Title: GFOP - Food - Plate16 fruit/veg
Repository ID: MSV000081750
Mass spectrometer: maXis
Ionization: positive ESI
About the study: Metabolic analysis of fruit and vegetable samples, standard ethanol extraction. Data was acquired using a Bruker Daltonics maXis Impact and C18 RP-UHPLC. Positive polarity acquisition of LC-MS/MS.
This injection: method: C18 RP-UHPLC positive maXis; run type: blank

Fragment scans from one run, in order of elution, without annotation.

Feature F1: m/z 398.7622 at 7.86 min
86.0979  8.0, 124.9942  4.7, 163.0125  8.6, 184.0727  6.9, 319.1959  10.7, 331.2218  10.7, 337.2057  100.0, 338.2089  11.7, 339.2093  5.4, 355.2169  11.4

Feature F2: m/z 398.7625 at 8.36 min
86.0964  9.0, 163.0177  17.8, 184.0717  7.0, 319.1961  24.5, 331.2155  19.0, 335.1914  5.0, 337.2055  100.0, 338.2113  13.0, 355.2166  14.4, 356.2172  4.9

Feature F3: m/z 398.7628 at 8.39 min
125.0009  6.6, 162.9458  5.5, 163.0170  15.9, 311.2896  11.7, 313.2065  8.8, 319.1935  38.2, 331.2145  16.3, 337.2052  100.0, 338.2086  31.3, 355.2124  25.9, 356.2220  5.8

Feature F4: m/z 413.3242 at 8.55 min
319.1954  7.1, 337.2032  16.7, 338.2130  4.8, 339.2205  10.9, 355.2166  5.1, 357.2244  6.2, 413.3237  100.0

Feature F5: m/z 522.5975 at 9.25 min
520.5799  10.4, 522.5977  100.0

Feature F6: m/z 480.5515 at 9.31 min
479.2750  14.3, 480.2731  4.4, 480.5508  100.0

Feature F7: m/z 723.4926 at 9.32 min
135.1186  3.0, 148.9971  33.0, 175.1498  2.8, 184.0734  100.0, 185.0762  8.6, 239.2379  3.2, 263.2315  2.8, 443.2523  3.1, 465.2425  3.3, 467.2466  3.1, 549.4865  12.0, 550.4934  3.5, 551.4964  4.2, 574.4907  5.0, 575.5026  6.6, 576.5084  6.2, 579.5273  3.8, 595.4665  9.4, 596.4802  5.3, 597.4816  14.9, 598.4910  6.0, 599.5073  16.4, 600.5064  3.6, 601.5182  8.1, 720.5594  8.2, 721.4783  7.6, 721.5386  3.9, 723.4922  14.7

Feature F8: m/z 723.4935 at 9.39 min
123.1183  3.1, 137.1315  2.1, 148.9983  25.3, 167.0036  2.4, 184.0726  100.0, 185.0790  5.2, 186.0766  2.5, 467.2523  3.8, 549.4863  13.5, 550.4930  6.0, 551.4971  3.0, 573.4918  5.2, 575.5108  6.1, 576.4964  2.2, 579.5287  5.0, 595.4716  10.5, 596.4767  4.5, 597.4833  14.6, 598.4905  8.2, 599.5007  15.4, 600.5044  3.9, 601.5170  5.0, 720.5524  6.5, 721.4738  7.9, 721.5630  4.4, 723.4934  17.6

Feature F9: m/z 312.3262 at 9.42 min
88.0756  14.9, 312.3259  100.0

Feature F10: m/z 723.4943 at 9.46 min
109.1016  2.4, 137.1360  2.5, 148.9971  27.9, 167.0089  2.3, 184.0735  100.0, 185.0765  7.9, 313.2770  2.1, 465.2373  2.1, 549.4894  17.4, 550.4896  6.8, 551.5042  2.7, 573.4887  3.8, 575.5000  4.6, 576.5106  3.5, 577.5194  3.1, 579.5043  2.6, 595.4690  9.7, 596.4885  2.4, 597.4866  14.8, 598.4891  8.9, 599.5017  13.3, 600.5031  2.4, 601.5170  6.6, 720.5566  7.5, 721.4786  11.0, 721.5587  4.5, 723.4968  15.3

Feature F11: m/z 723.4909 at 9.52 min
86.0994  2.1, 95.0857  2.2, 123.1174  2.2, 124.9997  2.1, 148.9971  29.8, 184.0730  100.0, 185.0752  4.3, 263.2389  2.2, 549.4888  11.5, 550.4970  3.9, 573.4819  4.5, 575.5076  6.4, 578.5179  2.6, 595.4728  9.7, 596.4730  5.2, 597.4334  2.1, 597.4854  15.6, 598.4847  4.5, 599.5046  14.9, 600.5098  4.0, 601.5139  5.5, 602.5198  2.1, 623.5037  2.2, 720.5538  7.4, 721.4786  11.4, 721.5560  5.2, 723.4919  16.3

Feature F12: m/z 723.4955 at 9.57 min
95.0886  2.3, 148.9973  31.3, 184.0731  100.0, 185.0776  5.9, 549.4851  15.3, 550.4969  3.3, 551.4932  4.3, 573.4901  5.6, 574.4927  2.9, 575.5033  7.6, 576.5098  4.4, 577.5093  2.8, 579.5250  3.4, 595.4753  11.9, 597.4861  18.3, 598.4900  6.5, 599.5014  14.1, 600.5112  6.2, 601.5192  5.2, 720.5534  8.0, 721.4772  12.6, 721.5539  6.1, 723.4973  19.9

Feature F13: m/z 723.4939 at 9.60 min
109.1018  2.3, 137.1309  2.2, 148.9972  38.3, 161.1340  2.2, 167.0068  3.1, 183.0396  2.4, 184.0722  100.0, 185.0750  3.6, 263.2384  2.8, 443.2505  3.2, 467.2486  2.2, 549.4911  9.5, 550.4924  4.1, 573.4886  5.3, 575.5051  11.7, 576.5041  4.8, 579.5209  2.2, 595.4695  9.7, 596.4760  3.8, 597.4897  12.4, 598.4866  7.4, 599.5005  12.4, 600.5001  3.7, 601.5114  6.6, 720.5512  10.7, 721.4816  11.0, 721.5540  6.4, 723.4952  23.3

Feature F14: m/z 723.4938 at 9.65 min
95.0857  3.9, 121.1024  2.9, 125.0016  3.1, 148.9971  39.8, 167.0078  3.0, 184.0732  100.0, 185.0688  2.7, 337.2755  2.6, 443.2508  3.0, 461.2655  2.9, 465.2304  3.6, 549.4872  6.7, 550.4953  4.7, 573.4906  6.9, 575.5036  8.6, 576.5073  3.8, 595.4710  10.5, 596.4724  6.3, 597.4853  24.8, 598.4818  6.7, 599.5045  20.5, 600.5077  4.8, 601.5179  8.3, 602.5218  3.9, 720.5532  11.0, 721.4778  15.3, 721.5629  3.6, 723.4938  29.9

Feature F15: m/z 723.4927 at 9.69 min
95.0848  3.1, 148.9970  50.5, 167.0080  5.8, 184.0731  100.0, 185.0800  3.5, 263.2348  4.3, 335.2585  2.6, 549.4869  10.1, 550.4924  5.0, 573.4864  11.6, 574.4931  3.7, 575.4988  13.4, 576.5096  6.0, 577.5150  2.7, 578.5229  2.6, 579.5213  3.1, 595.4707  19.4, 596.4724  4.8, 597.4806  26.0, 598.4815  10.3, 599.5009  21.2, 600.5067  11.7, 601.5168  11.3, 623.4969  2.5, 720.5562  6.3, 721.4777  19.2, 721.5847  18.2, 723.4957  25.3

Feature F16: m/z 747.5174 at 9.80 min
95.0866  4.8, 109.1008  5.1, 123.1143  3.0, 137.1339  3.9, 147.1162  2.2, 148.9968  4.5, 184.0729  89.8, 185.0755  8.0, 239.2365  5.4, 245.2286  2.4, 263.2365  9.5, 267.2664  2.5, 306.2773  3.3, 313.2744  4.8, 337.2748  10.2, 338.2757  2.2, 341.3073  2.4, 575.5035  100.0, 576.5082  46.2, 577.5106  8.8, 601.5162  2.4, 603.5344  62.3, 604.5382  32.7, 605.5413  9.3, 606.5396  2.2, 621.4821  2.5, 623.5061  3.0, 745.4760  4.6

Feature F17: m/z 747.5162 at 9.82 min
95.0852  5.0, 109.1010  3.9, 123.1171  3.8, 137.1302  2.5, 148.9966  5.4, 184.0729  89.7, 185.0762  4.5, 239.2343  4.4, 245.2259  2.1, 263.2361  9.7, 267.2665  3.3, 306.2800  2.7, 313.2728  4.8, 314.2820  2.8, 337.2712  5.2, 338.2797  2.8, 341.3046  2.4, 575.5037  100.0, 576.5082  38.9, 577.5099  10.3, 603.5358  55.9, 604.5383  32.6, 605.5447  6.8, 621.4896  2.6, 744.4637  2.3, 745.4714  4.8

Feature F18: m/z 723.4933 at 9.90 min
95.0860  6.2, 109.1014  4.6, 148.9973  100.0, 167.0105  5.2, 184.0739  67.0, 185.0790  6.3, 201.0492  4.4, 239.2348  4.8, 337.2786  5.3, 339.2886  4.8, 467.2534  5.8, 549.4903  6.4, 573.4860  13.5, 575.4998  18.6, 576.5160  8.6, 577.5087  3.9, 578.5199  5.1, 595.4699  27.2, 596.4717  9.7, 597.4868  33.8, 598.4943  13.2, 599.5040  24.5, 600.5140  6.6, 601.5228  12.1, 623.5161  4.3, 720.5526  4.5, 721.4794  36.9, 723.4926  46.7

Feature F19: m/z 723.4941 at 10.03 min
95.0877  3.8, 148.9973  100.0, 167.0066  9.5, 184.0737  70.9, 263.2371  3.9, 337.2756  7.0, 443.2478  6.2, 465.2396  4.8, 467.2521  10.4, 549.4911  8.9, 573.4901  11.8, 574.4901  8.1, 575.5051  29.5, 576.5110  15.2, 577.5109  12.6, 595.4710  42.9, 596.4745  14.8, 597.4845  61.1, 598.4858  23.1, 599.5018  33.6, 600.5109  16.9, 601.5140  20.2, 602.5073  5.5, 613.4803  5.2, 615.4954  5.7, 720.5477  8.1, 721.4775  42.2, 723.4950  84.9

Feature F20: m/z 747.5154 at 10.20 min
95.0867  4.3, 109.1005  2.1, 123.1155  3.6, 148.9976  9.0, 151.1480  3.2, 163.1524  2.2, 184.0729  50.1, 185.0754  4.2, 239.2376  4.1, 245.2280  2.3, 263.2352  8.8, 306.2795  2.7, 313.2720  6.9, 337.2751  10.5, 491.3703  3.2, 575.5041  100.0, 576.5074  46.3, 577.5115  7.4, 601.5156  4.2, 602.5208  2.2, 603.5353  38.3, 604.5419  16.4, 605.5421  3.0, 621.4885  4.9, 622.4901  2.6, 623.5002  4.5, 744.4562  3.3, 745.4771  9.2

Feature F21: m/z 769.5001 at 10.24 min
176.9885  2.2, 184.0727  32.0, 195.0028  100.0, 197.0103  2.1, 304.2646  2.3, 513.2599  2.7, 575.5024  20.9, 576.5099  8.7, 577.4995  2.2, 597.4847  7.2, 598.4832  4.3, 629.5521  19.9, 630.5515  10.4, 631.5588  3.6, 769.4998  24.3

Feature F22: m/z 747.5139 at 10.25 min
95.0835  3.9, 109.1020  2.9, 123.1129  2.2, 137.1308  2.3, 148.9950  12.2, 184.0726  54.0, 195.0029  3.6, 239.2359  6.2, 263.2379  5.9, 264.2371  2.3, 313.2744  6.0, 319.2596  2.3, 337.2722  8.1, 338.2809  2.7, 573.4849  2.2, 575.5036  100.0, 576.5066  49.2, 577.5127  7.6, 601.5217  7.8, 602.5198  2.3, 603.5359  31.1, 604.5370  14.9, 605.5454  3.6, 621.4844  6.0, 622.4882  3.4, 623.5085  3.6, 745.4794  8.2

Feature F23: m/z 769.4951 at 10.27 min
184.0726  43.1, 195.0029  100.0, 196.0045  5.3, 197.0072  2.0, 239.2346  2.9, 489.2525  2.5, 491.3759  2.3, 513.2542  2.3, 575.5038  22.8, 576.5059  7.6, 577.5162  3.4, 597.4860  10.4, 598.4913  4.1, 629.5500  24.7, 630.5548  9.4, 631.5606  2.6, 769.4990  31.1

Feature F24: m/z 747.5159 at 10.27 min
83.0849  2.5, 95.0859  5.1, 109.1019  3.2, 123.1172  4.4, 147.1190  3.0, 148.9967  12.0, 161.1328  3.3, 184.0729  47.3, 185.0768  2.5, 195.0047  5.2, 239.2348  3.2, 245.2265  3.7, 263.2381  8.2, 264.2394  2.8, 313.2716  9.3, 337.2746  12.3, 467.4491  2.5, 575.5036  100.0, 576.5077  42.8, 577.5130  9.5, 601.5242  6.8, 603.5349  27.8, 604.5357  15.2, 605.5349  4.5, 621.4839  4.6, 623.4884  4.1, 744.4572  3.4, 745.4783  7.7

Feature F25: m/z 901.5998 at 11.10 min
87.0442  4.1, 99.0822  3.9, 157.1209  3.2, 184.0713  4.6, 200.1203  2.7, 287.1849  4.8, 475.2833  4.3, 533.3357  2.7, 591.3809  4.0, 649.4100  3.0, 707.4562  2.9, 765.4998  3.5, 899.1427  2.9, 899.6212  3.3, 901.5944  100.0

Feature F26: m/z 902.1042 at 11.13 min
99.0811  3.3, 184.0734  6.6, 417.2456  3.4, 475.2826  6.0, 707.4539  4.2, 765.5017  4.2, 881.5858  3.7, 899.1129  3.2, 899.6138  6.2, 902.0987  100.0

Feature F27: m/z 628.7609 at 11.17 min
121.0643  46.3, 122.0667  10.0, 138.0918  18.5, 190.9007  8.9, 628.7627  100.0

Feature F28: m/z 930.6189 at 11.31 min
87.0453  4.3, 175.1335  3.3, 184.0714  2.7, 200.1265  2.9, 475.2892  3.4, 533.3391  2.8, 577.5240  4.1, 591.3716  5.7, 707.4680  4.5, 823.5339  3.3, 928.1419  3.2, 930.6207  100.0

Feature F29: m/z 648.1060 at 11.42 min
400.2616  6.2, 438.2842  9.4, 467.3054  5.5, 621.4160  12.5, 632.0915  5.4, 648.1033  100.0

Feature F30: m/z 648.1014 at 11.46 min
337.1068  4.7, 409.2729  4.0, 533.3280  3.7, 632.4185  5.9, 648.1038  100.0

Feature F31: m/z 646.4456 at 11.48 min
467.3109  100.0, 496.8379  95.3

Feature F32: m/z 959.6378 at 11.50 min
87.0433  4.9, 99.0799  4.5, 117.0888  4.8, 475.2888  3.9, 650.4160  3.8, 707.4532  4.6, 936.6313  3.8, 957.1403  8.3, 957.6622  8.4, 959.6420  100.0

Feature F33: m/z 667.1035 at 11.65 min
389.2567  8.0, 475.2895  6.3, 651.7687  6.2, 652.1100  5.2, 667.1046  100.0

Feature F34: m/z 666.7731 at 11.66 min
423.2645  5.8, 452.7938  5.2, 475.2853  7.3, 651.7756  6.9, 652.1005  6.5, 663.4603  6.1, 666.7720  100.0

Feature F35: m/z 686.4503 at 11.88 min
87.0445  3.1, 423.2731  4.1, 475.2942  3.3, 510.3260  3.1, 670.7817  5.1, 671.1161  4.4, 671.4432  4.3, 683.4297  3.3, 684.4391  3.5, 686.4517  100.0

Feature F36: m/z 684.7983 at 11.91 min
359.2132  79.9, 417.2481  53.9, 475.2949  100.0, 481.8065  53.2, 482.3086  54.5, 533.3235  56.5, 539.3569  50.6, 670.7772  79.2, 671.1083  85.7

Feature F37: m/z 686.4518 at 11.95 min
389.2482  4.3, 423.7600  3.7, 438.2952  4.0, 452.2821  3.8, 475.2988  4.8, 510.3268  3.6, 568.3753  4.2, 671.1187  7.0, 683.4373  4.0, 686.4509  100.0

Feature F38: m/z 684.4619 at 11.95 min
438.2725  56.3, 481.3078  57.0, 670.7827  92.2, 671.1182  100.0

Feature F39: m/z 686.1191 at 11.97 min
394.2446  6.2, 481.8069  9.8, 510.3336  6.4, 591.3621  6.9, 670.7750  9.7, 683.4320  7.6, 686.1192  100.0

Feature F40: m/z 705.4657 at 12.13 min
417.2416  5.0, 452.2914  5.7, 475.2924  7.8, 481.3127  5.4, 591.3682  4.5, 690.1313  4.5, 690.4598  6.0, 705.4664  100.0

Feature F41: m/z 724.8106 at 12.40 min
148.9966  73.9, 167.0067  18.9, 394.2424  10.2, 575.5007  22.8, 577.5220  10.8, 597.4814  25.0, 598.4984  14.4, 599.4987  30.5, 601.5166  9.1, 685.4302  12.4, 686.4492  9.1, 709.4744  9.1, 709.8123  12.3, 721.4728  19.2, 724.8137  100.0

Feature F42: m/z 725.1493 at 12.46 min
148.9979  55.5, 167.0098  6.8, 394.7439  6.4, 417.2490  7.1, 533.3265  7.9, 575.5019  10.0, 576.5069  6.8, 577.5157  7.8, 591.3830  7.4, 597.4907  24.8, 599.5085  11.3, 649.4186  6.4, 685.4380  17.9, 709.8151  6.4, 710.4681  6.4, 723.4926  25.5, 725.1467  100.0

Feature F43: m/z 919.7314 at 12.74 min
319.2217  2.9, 321.2373  7.5, 621.4879  4.8, 637.4789  4.1, 639.4933  5.4, 640.4901  3.5, 917.7205  27.9, 919.7367  100.0

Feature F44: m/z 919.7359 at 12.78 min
321.2371  5.4, 621.4891  5.0, 639.4935  8.6, 640.4933  4.8, 917.7255  45.8, 919.7368  100.0

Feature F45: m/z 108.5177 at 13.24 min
57.9391  34.4, 87.0053  31.0, 90.9473  23.8, 97.0115  94.1, 99.9476  100.0, 101.9484  42.1, 106.0146  31.3
